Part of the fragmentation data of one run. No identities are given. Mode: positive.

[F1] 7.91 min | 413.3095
- >30%: 162.937,171.102,176.999,210.946,216.105,221.122,243.787,258.876,278.103,324.228,335.859,341.176,349.166,353.186,367.191,371.248,373.164,381.382,397.285,410.899

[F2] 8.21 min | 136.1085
- >30%: 106.068,120.082,121.090,122.088,134.099
- 5-30%: 107.064,120.128,121.954,136.112

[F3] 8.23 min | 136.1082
- >30%: 120.081,121.089
- 5-30%: 86.876,90.096,91.053,93.069,94.061,103.052,106.067,107.067,108.081,117.063,121.109,122.079,134.096,136.110

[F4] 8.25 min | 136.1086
- >30%: 120.082,121.090
- 5-30%: 93.060,94.067,105.057,106.066,107.068,122.091,134.098
- <5%: 104.045

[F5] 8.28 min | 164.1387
- >30%: 134.096,135.104
- 5-30%: 103.054,108.080,121.087,136.111,147.091,149.120,149.141,150.121,164.142

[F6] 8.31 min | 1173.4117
- >30%: 587.228,588.229
- 5-30%: 428.172,589.239,590.262
- <5%: 107.968,226.954,593.079

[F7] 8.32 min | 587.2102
- >30%: 450.252,481.205,483.209,484.203,484.232,511.203,527.212,528.210,543.235
- 5-30%: 189.114,195.094,221.166,226.961,248.160,263.113,270.149,329.145,367.179,372.879,427.296,452.416,497.165,500.209,501.226,502.223,529.209,536.212,544.229

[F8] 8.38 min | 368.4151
- >30%: 132.101,158.910,174.109,234.956,324.323,349.203

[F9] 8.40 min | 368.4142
- >30%: 238.112,241.162,295.170,324.328
- 5-30%: 107.970,200.953,209.082,305.218,322.149

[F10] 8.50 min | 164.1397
- >30%: 134.096,135.104,149.120
- 5-30%: 91.049,117.071,119.083,120.064,121.091,133.087,136.108,147.879,148.111,150.118

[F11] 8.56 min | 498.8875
- >30%: 158.963,226.954
- 5-30%: 179.998,181.084,227.953,241.929,253.144,262.916,296.917,301.837,332.925,337.166,352.995,361.212,362.935,364.214,385.242,396.155,432.839,437.143,437.243,443.239,460.243,471.114,481.331,496.344,497.271,497.360

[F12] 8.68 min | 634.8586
- >30%: 226.950
- 5-30%: 123.040,123.082,158.962,242.983,255.118,271.115,274.062,275.890,279.146,281.913,294.866,296.999,304.905,305.207,306.886,319.149,319.174,366.879,408.904,453.819,499.146,548.438,591.805,598.754,631.431,632.291,633.227

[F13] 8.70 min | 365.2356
- >30%: 90.975,124.053,149.024,158.970,177.123,184.882,222.910
- 5-30%: 149.104,261.026,363.171

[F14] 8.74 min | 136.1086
- >30%: 106.064,120.082,121.089,136.112
- 5-30%: 94.063,96.079,119.071,122.091,124.037,134.096
- <5%: 122.035,122.929,123.918

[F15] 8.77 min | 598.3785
- >30%: 133.087,135.006,188.106,200.956,207.096,221.130,226.945,242.924,289.200,327.091,336.925,349.203,362.928,381.300,394.889,395.015,399.215,445.362,465.226,465.935,467.805,468.805,483.224,556.254,570.091,581.409,595.292,596.317

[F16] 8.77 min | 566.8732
- >30%: 158.965,226.952
- 5-30%: 136.084,150.971,207.133,212.150,227.957,261.148,266.202,279.186,295.154,315.897,324.110,349.169,352.906,357.083,363.417,385.849,401.202,429.249,449.281,451.181,457.183,461.405,511.345,527.304,564.365,565.345

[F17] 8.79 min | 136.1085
- >30%: 106.066,120.081,121.089,134.097
- 5-30%: 94.066,103.056,107.073,108.080,122.093,131.068
- <5%: 81.056

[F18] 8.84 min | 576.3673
- >30%: 111.042,185.080,200.956,226.960,247.183,251.150,255.124,294.938,320.234,333.202,347.164,362.934,371.823,373.052,374.938,378.918,385.169,417.293,442.875,514.893,560.364,572.008,573.413,573.465,574.533
- 5-30%: 216.919,531.205,546.240

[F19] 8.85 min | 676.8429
- >30%: 270.971,319.153,336.924,404.915,472.897
- 5-30%: 200.947,221.125,226.955,265.112,279.113,323.161,337.195,337.934,348.330,388.853,389.218,391.227,395.906,402.942,405.932,474.939,478.916,514.901,534.498,538.819,574.858,633.253,674.654

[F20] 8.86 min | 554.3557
- >30%: 133.091,155.092,158.964,197.073,200.952,221.148,223.088,226.948,235.133,262.926,280.893,283.120,284.911,292.186,299.167,309.902,336.935,349.229,351.214,381.294,397.150,417.110,420.245,425.168,459.850,541.501,547.725,552.649

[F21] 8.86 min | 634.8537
- >30%: 226.952
- 5-30%: 121.102,129.111,158.962,167.153,197.118,209.082,249.158,271.115,271.167,276.939,277.101,277.217,279.152,294.950,306.206,311.986,350.930,362.935,371.171,413.351,420.282,430.928,463.361,495.803,588.324,631.320,631.515

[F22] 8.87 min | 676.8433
- >30%: 200.952
- 5-30%: 184.071,202.992,226.957,253.100,265.962,268.973,270.977,273.295,315.232,317.214,317.969,321.161,380.884,382.299,384.888,407.127,428.914,439.243,479.883,518.081,559.426,601.474,606.816,611.319,642.420,674.374,674.529

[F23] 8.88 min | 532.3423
- >30%: 166.097,174.948,177.110,183.060,188.100,221.151,226.954,244.978,258.918,291.156,301.205,313.944,319.227,319.273,375.200,381.293,421.135,487.367,498.537,529.312,529.369,529.434,530.247,530.407
- 5-30%: 495.812,529.582,529.628

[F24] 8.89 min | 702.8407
- >30%: 226.951,362.928
- 5-30%: 92.983,158.970,227.957,228.961,229.178,280.894,294.938,363.926,365.895,375.339,394.881,412.178,429.166,430.924,436.960,471.160,498.826,511.358,541.469,573.865,588.803,594.767,609.309,685.407,693.816,699.510

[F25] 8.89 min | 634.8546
- >30%: 226.952
- 5-30%: 109.102,192.115,227.954,252.970,266.966,293.139,294.947,307.939,309.170,354.264,362.932,363.227,404.897,407.826,426.236,429.298,430.921,515.367,517.420,532.361,538.449,617.199,631.426,632.396,632.446,632.576,633.307

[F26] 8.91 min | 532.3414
- >30%: 133.085,135.004,166.089,191.115,197.079,200.953,206.086,216.922,226.955,244.975,259.087,268.945,326.900,350.264,381.296,382.292,385.360,390.786,397.229,398.893,434.897,442.888,445.413,467.306,467.366,474.727,529.834,530.444

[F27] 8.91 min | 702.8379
- >30%: 226.951
- 5-30%: 90.975,124.084,151.135,158.970,176.962,184.066,188.928,197.076,227.953,228.955,294.939,323.193,362.936,390.173,395.158,400.214,430.918,433.324,498.924,524.110,536.890,556.869,565.340,624.842,640.847,641.432,700.495

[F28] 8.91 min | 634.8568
- >30%: 226.952
- 5-30%: 135.002,158.966,174.945,177.126,180.108,191.098,227.953,264.905,272.943,293.143,293.208,294.941,310.933,340.904,351.225,362.928,365.899,406.826,434.314,464.008,477.214,511.430,564.375,571.503,587.259,598.384,598.890

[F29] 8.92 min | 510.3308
- >30%: 123.093,165.037,216.904,226.942,252.091,269.106,280.098,293.065,301.122,306.895,310.035,310.929,349.188,353.130,363.250,376.829,377.153,377.262,395.181,404.874,422.804,431.143,465.261,481.262,493.431,507.352,508.325,508.671

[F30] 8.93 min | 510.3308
- >30%: 95.009,134.092,177.121,188.100,200.958,222.120,260.903,270.964,288.926,294.251,307.946,342.360,350.311,364.301,374.348,375.100,378.917,387.433,425.139,441.305,451.248,456.820,472.128,488.246,507.324,507.359,508.262,508.374

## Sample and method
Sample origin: Acropora yongei
Acquired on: maXis
Study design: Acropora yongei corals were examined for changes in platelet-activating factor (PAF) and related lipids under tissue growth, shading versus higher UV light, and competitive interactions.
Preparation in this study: Coral tissue extracted in 70% methanol, amitriptyline standard added, methanol blanks on 96-well plates; UPLC C18 with maXis Q-TOF, positive ESI, data-dependent MS/MS.
Method: C18 UPLC, positive ESI, maXis Q-TOF
Extract: 70% methanol
Material: coral tissue extract
Project: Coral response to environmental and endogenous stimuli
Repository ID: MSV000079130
